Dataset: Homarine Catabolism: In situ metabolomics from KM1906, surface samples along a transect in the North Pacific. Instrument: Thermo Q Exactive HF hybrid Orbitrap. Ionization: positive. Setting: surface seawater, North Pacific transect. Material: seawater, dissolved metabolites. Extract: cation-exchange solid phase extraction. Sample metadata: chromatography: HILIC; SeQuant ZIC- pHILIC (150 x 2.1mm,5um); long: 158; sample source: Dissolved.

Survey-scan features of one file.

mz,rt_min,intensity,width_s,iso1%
183.169,3.08,2.5e4,197,-
126.066,3.08,2.3e4,30,-
182.118,3.08,1.9e4,41,-
190.061,3.08,1.7e4,10,-
178.050,3.08,1.5e4,8,-
123.041,3.08,1.4e4,10,-
151.087,3.08,1.4e4,13,-
100.040,3.10,2.0e4,33,-
319.055,3.10,1.6e4,17,-
126.075,3.10,1.6e4,15,-
155.082,3.11,2.2e4,52,-
155.107,3.11,2.0e4,20,-
384.146,3.11,1.9e4,24,-
340.349,3.11,1.5e4,14,-
141.066,3.13,2.8e4,24,-
360.181,3.13,2.3e4,59,-
338.056,3.13,2.1e4,47,-
143.082,3.13,1.6e4,35,-
169.097,3.16,2.0e4,34,-
363.088,3.16,1.7e4,6,-
334.311,3.16,1.7e4,8,-
122.024,3.16,1.4e4,6,-
138.066,3.18,3.3e4,54,-
127.064,3.18,2.0e4,14,-
210.113,3.18,1.6e4,48,-
356.280,3.18,1.5e4,11,-
117.139,3.18,1.5e4,22,-
88.022,3.18,1.4e4,11,-
237.066,3.19,2.1e4,18,-
196.081,3.19,1.6e4,8,-
156.045,3.19,1.5e4,21,-
438.379,3.21,2.2e4,52,-
153.066,3.21,2.0e4,33,-
394.353,3.21,1.9e4,13,-
95.019,3.21,1.7e4,42,-
202.108,3.21,1.7e4,16,-
246.243,3.22,1.8e4,35,-
186.066,3.24,4.0e4,27,-
216.096,3.24,3.4e4,10,-
60.058,3.28,1.7e4,49,-
249.185,3.28,1.4e4,16,-
217.061,3.30,1.7e4,26,-
105.034,3.30,1.5e4,14,-
289.249,3.32,2.2e4,65,-
136.112,3.32,1.7e4,22,-
268.155,3.32,1.6e4,8,-
101.080,3.32,1.6e4,28,-
112.112,3.32,1.5e4,12,-
113.071,3.33,3.6e4,33,-
399.891,3.33,1.7e4,32,-
128.064,3.35,3.2e4,26,-
399.395,3.35,1.8e4,21,-
278.903,3.36,2.1e4,34,-
256.059,3.36,1.7e4,26,-
185.092,3.38,2.1e4,18,-
340.348,3.38,1.5e4,12,-
278.212,3.41,1.4e4,21,-
84.058,3.42,2.8e4,10,-
174.033,3.42,1.9e4,17,-
167.082,3.42,1.7e4,17,-
198.149,3.42,1.6e4,73,-
209.154,3.42,1.5e4,21,-
128.082,3.44,1.6e4,26,-
228.123,3.44,1.6e4,7,-
126.055,3.46,2.3e4,9,-
399.394,3.46,1.5e4,9,-
175.050,3.47,2.6e4,51,-
113.060,3.47,1.9e4,32,-
316.285,3.47,1.5e4,13,-
160.153,3.47,1.4e4,7,-
130.006,3.49,2.3e4,20,-
156.991,3.49,1.6e4,11,-
552.871,3.49,1.5e4,33,-
121.059,3.52,2.4e4,25,-
215.045,3.52,1.9e4,47,-
181.097,3.52,1.7e4,15,-
145.097,3.53,2.7e4,39,-
107.086,3.53,1.9e4,50,-
117.067,3.53,1.6e4,28,-
356.280,3.53,1.5e4,21,-
115.076,3.53,1.5e4,8,-
141.038,3.55,3.2e4,19,-
153.077,3.55,1.9e4,41,-
136.076,3.55,1.8e4,58,-
460.270,3.55,1.4e4,20,-
141.114,3.56,8.3e4,50,-
229.118,3.56,2.4e4,55,-
135.055,3.56,2.1e4,20,-
210.028,3.56,1.6e4,8,-
384.146,3.56,1.5e4,5,-
318.301,3.56,1.4e4,20,-
172.133,3.58,1.9e4,10,-
371.327,3.58,1.8e4,33,-
211.200,3.58,1.5e4,7,-
709.516,3.59,1.9e4,60,-
133.064,3.59,1.7e4,11,-
286.213,3.61,2.5e4,83,-
117.067,3.61,2.1e4,9,-
141.984,3.61,1.7e4,24,-
304.176,3.61,1.6e4,11,-
236.952,3.63,4.0e4,21,-
150.055,3.63,3.8e4,40,-
246.134,3.63,3.1e4,24,-
164.034,3.63,2.5e4,32,-
428.276,3.63,1.8e4,85,-
258.279,3.63,1.6e4,28,-
246.243,3.63,1.5e4,12,-
216.123,3.63,1.5e4,22,-
155.107,3.63,1.4e4,14,-
182.970,3.64,2.2e4,14,-
88.022,3.64,1.6e4,36,-
125.096,3.64,1.5e4,19,-
182.118,3.64,1.4e4,15,-
126.046,3.66,2.9e4,6,-
102.055,3.66,2.9e4,35,-
169.122,3.66,1.5e4,19,-
99.068,3.67,8.3e4,14,-
366.051,3.67,7.4e4,26,-
315.002,3.67,3.1e4,15,-
162.066,3.67,2.1e4,59,-
394.353,3.67,2.0e4,36,-
160.023,3.67,1.8e4,65,-
340.348,3.67,1.7e4,27,-
85.051,3.67,1.5e4,9,-
148.039,3.69,2.0e4,69,-
104.107,3.70,1.9e4,24,-
253.128,3.70,1.5e4,8,-
117.068,3.72,3.0e4,13,-
273.976,3.72,3.0e4,13,-
124.112,3.72,2.4e4,48,-
111.044,3.72,1.9e4,31,-
138.033,3.72,1.8e4,14,-
106.066,3.72,1.7e4,7,-
126.046,3.73,3.6e4,7,-
401.887,3.73,1.7e4,64,-
320.128,3.73,1.7e4,8,-
160.097,3.75,3.5e4,45,-
97.065,3.75,1.9e4,105,-
123.056,3.75,1.9e4,17,-
72.045,3.75,1.9e4,39,-
173.129,3.75,1.7e4,17,-
126.075,3.76,2.1e4,54,-
117.042,3.76,2.0e4,13,-
306.181,3.76,2.0e4,16,-
243.207,3.76,1.9e4,27,-
84.045,3.78,3.2e4,28,-
107.086,3.78,1.5e4,18,-
86.084,3.78,1.5e4,8,-
411.109,3.80,6.6e4,23,-
453.405,3.80,2.1e4,17,-
119.061,3.80,2.0e4,12,-
153.102,3.80,1.9e4,6,-
437.346,3.80,1.8e4,19,-
104.037,3.80,1.6e4,36,-
136.039,3.81,2.0e4,21,-
170.045,3.81,1.6e4,16,-
155.082,3.81,1.5e4,12,-
366.373,3.81,1.4e4,13,-
144.081,3.81,1.4e4,19,-
127.050,3.83,7.0e4,34,-
216.095,3.83,4.4e4,53,-
159.999,3.83,4.3e4,24,-
202.032,3.83,1.8e4,16,-
264.160,3.83,1.7e4,23,-
322.910,3.84,1.7e4,39,-
356.280,3.84,1.6e4,19,-
191.045,3.86,2.0e4,22,-
101.079,3.86,1.9e4,13,-
275.175,3.86,1.7e4,18,-
170.154,3.86,1.6e4,62,-
268.155,3.86,1.4e4,6,-
161.005,3.87,7.8e4,21,-
126.046,3.87,6.9e4,29,-
131.057,3.87,3.2e4,29,-
128.047,3.87,2.5e4,25,-
273.254,3.87,2.5e4,27,-
284.295,3.87,1.8e4,35,-
334.310,3.87,1.7e4,26,-
153.077,3.87,1.7e4,35,-
537.166,3.87,1.5e4,7,-
228.123,3.87,1.4e4,35,-
261.121,3.89,4.9e4,137,-
71.069,3.89,2.6e4,130,-
128.053,3.89,2.2e4,30,-
157.086,3.89,1.4e4,20,-
165.066,3.90,2.5e4,35,-
168.066,3.90,2.3e4,29,-
126.066,3.90,2.1e4,55,-
425.267,3.90,1.6e4,27,-
155.107,3.90,1.6e4,11,-
217.061,3.90,1.5e4,16,-
408.368,3.90,1.5e4,7,-
125.037,3.92,4.9e4,28,-
130.053,3.92,4.5e4,23,-
182.118,3.92,2.8e4,21,-
167.082,3.92,1.7e4,50,-
126.092,3.92,1.6e4,27,-
118.123,3.93,8.1e4,35,-
213.160,3.93,2.5e4,50,-
399.891,3.93,2.1e4,35,-
